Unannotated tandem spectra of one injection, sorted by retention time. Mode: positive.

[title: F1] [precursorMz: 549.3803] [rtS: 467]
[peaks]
549.381 100
547.407 4
547.360 2
546.411 14
287.197 3
243.122 1
155.069 2
151.115 1
134.079 1
133.090 3
123.120 1
95.088 1

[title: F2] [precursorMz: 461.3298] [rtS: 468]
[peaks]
461.330 100
459.362 5
458.358 19
207.180 4
165.094 6

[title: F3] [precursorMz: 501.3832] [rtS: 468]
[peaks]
501.380 100
498.281 3
315.185 3
165.090 3
133.104 4
128.954 2
121.066 5

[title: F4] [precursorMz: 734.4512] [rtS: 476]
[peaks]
734.454 100
695.436 3
289.250 4
277.222 3
233.188 4
177.115 4
133.089 5
89.060 7

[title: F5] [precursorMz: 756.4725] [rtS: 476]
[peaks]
756.471 100
753.951 8
753.536 4
739.468 5
363.188 4
177.111 10
175.098 5
133.086 11
131.069 5

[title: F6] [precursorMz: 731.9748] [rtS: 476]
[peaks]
729.433 41
328.251 38
303.232 34
277.221 56
175.096 35
133.087 100
131.079 38
89.061 99

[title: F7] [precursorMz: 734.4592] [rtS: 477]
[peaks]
734.455 100
731.436 4
699.425 3
695.424 3
669.422 4
494.329 3
325.217 5
307.267 3
277.219 3
233.196 4
177.114 8
133.088 4

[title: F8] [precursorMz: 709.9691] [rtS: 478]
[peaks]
695.447 41
581.363 42
481.268 28
393.216 25
277.217 28
233.191 25
177.114 24
175.096 25
133.088 100
117.094 27
89.065 29

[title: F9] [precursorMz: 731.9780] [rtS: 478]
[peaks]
730.440 60
729.498 45
691.434 56
690.939 100
690.436 82
493.310 56
481.263 94
177.114 61
133.089 84
89.059 74
87.048 67

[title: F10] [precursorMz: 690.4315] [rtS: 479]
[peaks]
690.431 100
687.926 4
687.478 3
687.393 4
669.422 2
652.412 3
629.385 3
581.366 4
393.218 3
325.215 3
177.114 3
163.112 2
131.072 3
113.101 2
89.061 5
87.046 3

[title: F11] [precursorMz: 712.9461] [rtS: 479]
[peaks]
712.947 100
695.443 7
625.390 4
481.266 4
277.220 5
175.096 5
133.088 11
131.072 4
89.060 5

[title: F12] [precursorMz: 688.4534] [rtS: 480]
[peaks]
686.406 45
685.471 37
651.416 36
607.389 38
537.342 37
437.248 36
325.213 37
277.222 89
233.197 35
177.112 39
133.087 100

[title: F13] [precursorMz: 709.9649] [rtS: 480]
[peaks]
696.445 49
695.449 82
668.420 81
481.269 79
277.220 100
233.191 92
177.113 48
175.103 55
171.080 62
133.087 55
128.954 98
124.081 47

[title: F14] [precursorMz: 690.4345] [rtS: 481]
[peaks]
690.437 100
657.417 4
651.430 5
646.907 4
607.396 3
493.325 3
437.244 4
393.212 3
349.189 3
277.218 3
233.200 3
133.088 5
87.047 6

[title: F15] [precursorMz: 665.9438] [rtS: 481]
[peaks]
663.500 40
663.426 80
652.430 70
607.399 52
277.223 55
239.108 38
233.192 100
133.089 88
89.060 41

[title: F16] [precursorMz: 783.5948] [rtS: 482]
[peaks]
729.562 4
711.549 3
373.282 7
358.291 7
357.287 28
356.276 28
355.272 100
337.260 4

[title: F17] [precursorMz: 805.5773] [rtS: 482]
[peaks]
805.578 100
802.515 3
749.578 1
731.572 1
659.444 1
431.292 1
415.290 1
413.280 4
374.291 1
358.284 2
357.280 2
356.271 3
355.273 4
105.069 1
89.065 1

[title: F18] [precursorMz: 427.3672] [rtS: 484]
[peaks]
205.130 7
203.113 8
192.115 8
191.110 12
178.100 5
177.096 11
166.099 9
165.095 100
163.115 15
149.101 10
137.100 7
135.084 5
83.088 7
80.950 5

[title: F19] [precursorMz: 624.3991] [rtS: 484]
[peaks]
622.043 100
558.029 4
540.018 11
478.000 5
393.981 3

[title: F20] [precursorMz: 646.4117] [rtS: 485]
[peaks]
646.414 100
644.404 4
405.271 4
393.215 4
233.195 4
133.089 4
89.063 7

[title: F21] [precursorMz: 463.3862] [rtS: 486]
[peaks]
428.369 7
427.360 13
371.299 4
246.163 4
233.152 5
219.143 7
217.126 4
205.126 33
203.146 6
203.109 10
191.109 8
179.111 4
177.095 6
175.116 5
171.123 6
166.096 8
165.094 100
163.112 9
161.136 4
149.098 9
137.100 4
83.089 7

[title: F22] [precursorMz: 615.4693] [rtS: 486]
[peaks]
615.469 100
613.914 5
613.451 17
612.421 3
598.465 6
597.457 15
337.245 3
336.233 7
335.219 3
319.230 7
279.169 3
277.213 4
235.135 8
164.930 3

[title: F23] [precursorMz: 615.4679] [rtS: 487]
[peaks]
615.465 100
613.445 13
612.427 3
598.456 4
597.453 13
540.003 3
455.989 2
336.232 7
335.223 3
319.228 8
301.217 2
279.165 3
277.214 3
235.135 5
207.140 3
206.131 3
81.071 2

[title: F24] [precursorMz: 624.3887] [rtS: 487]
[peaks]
622.035 100
558.023 4
540.011 12
477.995 4

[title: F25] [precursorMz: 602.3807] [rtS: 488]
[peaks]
602.379 100
558.020 6

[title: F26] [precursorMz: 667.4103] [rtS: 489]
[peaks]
667.409 100
665.457 7
664.424 6
631.395 7
623.307 5
579.293 5
393.217 7
390.239 5
368.215 7

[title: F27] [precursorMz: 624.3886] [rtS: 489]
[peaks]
622.034 100
558.023 4
540.010 11
477.994 4

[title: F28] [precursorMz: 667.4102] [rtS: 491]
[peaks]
667.409 100
665.481 7
624.392 7
525.288 5
437.245 6
390.227 5
233.193 12
177.113 7
166.092 6
133.086 9
89.062 5

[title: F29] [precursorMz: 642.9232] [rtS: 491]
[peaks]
642.932 32
640.491 100
623.299 27
579.280 33
449.288 27
301.214 80
261.134 29
177.111 51
133.092 45
89.058 29

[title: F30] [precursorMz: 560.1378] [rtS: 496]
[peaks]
560.133 100
558.461 12
558.345 14
557.849 8
557.462 22
557.336 12
557.261 6
375.334 6
358.071 16
357.073 13
301.208 13
287.003 6
283.055 7
281.057 8
270.000 8
268.997 11
234.193 6
226.071 6
225.063 15
224.069 14
223.069 7

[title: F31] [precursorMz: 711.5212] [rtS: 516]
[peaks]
711.524 100
708.500 6
641.418 6
620.439 5
619.430 11
338.241 8
337.239 20
177.113 4
128.952 5

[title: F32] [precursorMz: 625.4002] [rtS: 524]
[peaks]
623.037 24
622.034 100
558.022 4
540.011 11
477.993 4

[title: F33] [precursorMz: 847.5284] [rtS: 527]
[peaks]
847.529 10
845.535 9
814.560 3
813.557 14
812.554 49
811.554 100
419.254 4
133.087 4

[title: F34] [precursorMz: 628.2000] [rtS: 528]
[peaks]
625.395 13
429.091 10
371.105 18
359.032 10
357.071 21
356.074 37
355.073 100
342.021 7
341.022 20
299.065 20
297.085 9
285.012 19
283.050 7
282.056 11
281.054 33
268.003 8
267.002 40
225.047 12
224.068 13
223.066 43
207.036 16
73.048 8

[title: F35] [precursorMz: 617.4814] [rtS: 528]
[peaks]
617.481 100
615.464 33
558.024 27
541.018 4
540.011 77
477.996 23
475.998 19
457.985 6
455.987 12
415.975 12
413.982 9
395.966 4
393.974 16
373.970 7
351.960 5
339.255 5
337.239 18
335.221 4
331.958 7
311.951 6
289.948 4
269.940 4

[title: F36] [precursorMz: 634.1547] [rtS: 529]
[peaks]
634.157 100
374.107 4
373.100 7
359.069 10
358.071 26
357.071 20
356.073 11
355.072 11
344.028 4
300.066 6
288.014 4
286.013 4
283.053 7
282.053 6
281.056 4
269.997 7
269.000 7
268.006 4
225.063 10
224.065 10
223.067 10
207.035 7

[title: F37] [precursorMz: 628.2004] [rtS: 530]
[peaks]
626.404 7
625.396 27
372.107 8
371.105 25
359.034 15
357.071 24
356.073 39
355.073 100
342.021 8
341.022 21
299.066 26
286.014 10
285.012 24
282.054 14
281.055 46
268.000 12
267.002 48
225.048 17
224.066 13
223.065 53
207.034 20
73.047 12

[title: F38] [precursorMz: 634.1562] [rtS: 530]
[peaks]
634.154 100
573.429 6
559.480 7
557.469 6
374.102 8
358.072 8
357.071 23
356.075 13
353.178 6
344.021 7
343.011 8
301.069 5
300.065 6
288.012 8
268.001 5
267.003 7
227.045 7
225.063 14
224.065 6
223.067 10
149.049 5
73.048 8

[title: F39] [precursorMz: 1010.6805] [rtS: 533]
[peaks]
1010.682 100
1007.677 2
990.698 2
989.703 5
298.240 4
255.215 3
254.214 5
177.114 2
166.089 2
117.094 2

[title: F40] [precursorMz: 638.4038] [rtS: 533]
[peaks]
638.406 100
636.148 12
635.148 7
451.230 6
361.239 5
359.226 5
358.212 5
233.190 9
165.091 7

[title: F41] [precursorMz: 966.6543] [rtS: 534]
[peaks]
966.656 100
964.633 1
946.685 2
945.675 2
763.509 1
299.250 1
298.241 1
255.218 2
254.212 5
221.137 1
177.115 1
146.095 1
144.079 1
133.089 1
117.092 1

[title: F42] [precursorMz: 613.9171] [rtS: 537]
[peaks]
611.427 14
610.888 24
610.390 12
407.210 12
337.240 100
335.224 13
223.063 10
135.119 11

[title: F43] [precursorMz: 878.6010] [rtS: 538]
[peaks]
878.602 100
858.634 1
857.630 1
713.542 1
699.380 1
298.245 2
255.217 2
254.212 5
133.085 1
124.081 1

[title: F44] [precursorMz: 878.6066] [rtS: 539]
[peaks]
878.602 100
858.620 2
675.444 1
299.247 1
298.242 1
277.217 1
255.215 2
254.214 4
177.113 1
157.096 1
140.070 1

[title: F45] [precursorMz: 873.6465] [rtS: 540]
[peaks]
873.638 8
858.631 9
857.622 16
856.617 37
675.454 10
674.454 22
386.284 8
299.230 9
298.241 17
277.222 8
255.218 21
254.215 100
175.132 9
133.086 9
117.092 10

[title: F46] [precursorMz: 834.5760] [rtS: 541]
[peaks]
834.577 100
814.602 1
581.371 1
299.246 1
277.219 1
256.219 1
255.216 1
254.212 1
166.091 1
117.090 1

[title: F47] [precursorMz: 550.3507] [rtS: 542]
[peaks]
550.353 100
533.464 6
184.889 7
64.981 5

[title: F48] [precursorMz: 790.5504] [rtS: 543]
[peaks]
790.549 100
299.242 1
256.222 1
255.216 1
254.216 1
177.113 1

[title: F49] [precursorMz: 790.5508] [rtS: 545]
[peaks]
790.549 100
619.499 1
588.406 1
357.283 2
254.212 3
232.131 1
184.886 1

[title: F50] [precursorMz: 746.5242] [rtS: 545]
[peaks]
746.523 100
743.505 1
493.316 1
254.213 2

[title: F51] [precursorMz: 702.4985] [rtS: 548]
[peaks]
702.497 100
698.972 1
663.464 1
643.424 1
641.413 1
449.288 1
341.025 1
308.300 1
306.281 1

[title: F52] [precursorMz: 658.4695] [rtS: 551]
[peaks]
658.470 100
655.459 1
623.466 1
621.446 2
620.428 1
619.435 3
405.266 3
357.280 2
354.080 1
343.229 2
341.207 1
161.135 1
133.090 1

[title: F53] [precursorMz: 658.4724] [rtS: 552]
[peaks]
658.467 100
621.449 9
620.432 6
619.435 9
343.225 7
341.206 7
229.199 3
184.887 4

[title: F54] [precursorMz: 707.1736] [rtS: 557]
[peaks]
707.175 100
373.101 3
372.104 3
361.025 3
358.069 6
357.071 15
356.071 6
355.076 11
343.019 4
342.022 4
341.023 4
299.076 3
287.007 3
283.052 4
282.052 4
281.053 6
269.000 4
267.997 3
267.004 3
225.065 3
224.066 4
223.065 8

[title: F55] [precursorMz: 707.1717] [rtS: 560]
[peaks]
707.173 100
373.104 6
358.072 7
357.071 13
356.069 10
355.072 18
354.085 4
343.019 4
342.025 5
341.023 9
285.009 4
283.051 9
282.057 5
281.051 8
268.998 7
225.048 4
223.064 10
147.065 5
133.085 4

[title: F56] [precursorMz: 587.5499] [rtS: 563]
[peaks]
587.553 100
558.021 10
346.799 3
184.893 5

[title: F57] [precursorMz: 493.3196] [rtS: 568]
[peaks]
493.318 100
490.347 7
408.794 5
184.892 11

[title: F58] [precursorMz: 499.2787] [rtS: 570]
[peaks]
499.281 100
497.300 5
443.316 4
184.888 11

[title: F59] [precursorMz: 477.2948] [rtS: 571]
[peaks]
461.268 11
366.170 7
365.170 30
310.112 15
309.107 77
307.106 6
255.053 5
254.050 18
253.045 100
184.889 7
177.016 7
147.118 11
91.056 15

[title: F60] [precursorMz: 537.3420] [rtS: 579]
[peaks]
537.343 100
499.279 6
309.109 3
299.310 5
283.286 6
282.283 31
281.302 3
281.052 2
256.267 2
184.890 9

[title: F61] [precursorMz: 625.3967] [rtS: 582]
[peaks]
625.396 5
623.036 27
622.032 100
558.021 4
540.010 14
477.993 5
475.997 4
393.974 3

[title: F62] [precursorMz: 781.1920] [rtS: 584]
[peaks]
781.192 100
431.093 4
373.104 5
359.032 4
358.065 4
357.072 18
356.071 11
355.072 18
343.018 5
342.022 5
341.017 5
301.062 4
300.061 4
299.065 6
297.083 3
287.011 3
283.052 7
282.055 5
281.054 9
267.001 6
223.064 10
149.046 4

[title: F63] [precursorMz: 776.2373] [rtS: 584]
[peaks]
445.125 9
430.088 9
429.093 30
372.101 11
371.104 45
359.031 23
357.070 17
356.072 41
355.071 100
342.018 11
341.019 43
299.064 20
297.085 10
285.010 15
282.054 18
281.051 42
267.002 22
225.046 13
223.065 39
207.035 11
149.045 9
147.067 14

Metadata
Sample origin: Homo sapiens
Instrument: maXis
Preparation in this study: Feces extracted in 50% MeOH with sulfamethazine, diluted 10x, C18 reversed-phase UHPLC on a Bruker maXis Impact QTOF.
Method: C18 RP-UHPLC, Bruker maXis Impact
Material: feces
Treatment: with buffer
Extract: 50% methanol
Clinical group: HIV infection with opioid and methamphetamine addiction
Project: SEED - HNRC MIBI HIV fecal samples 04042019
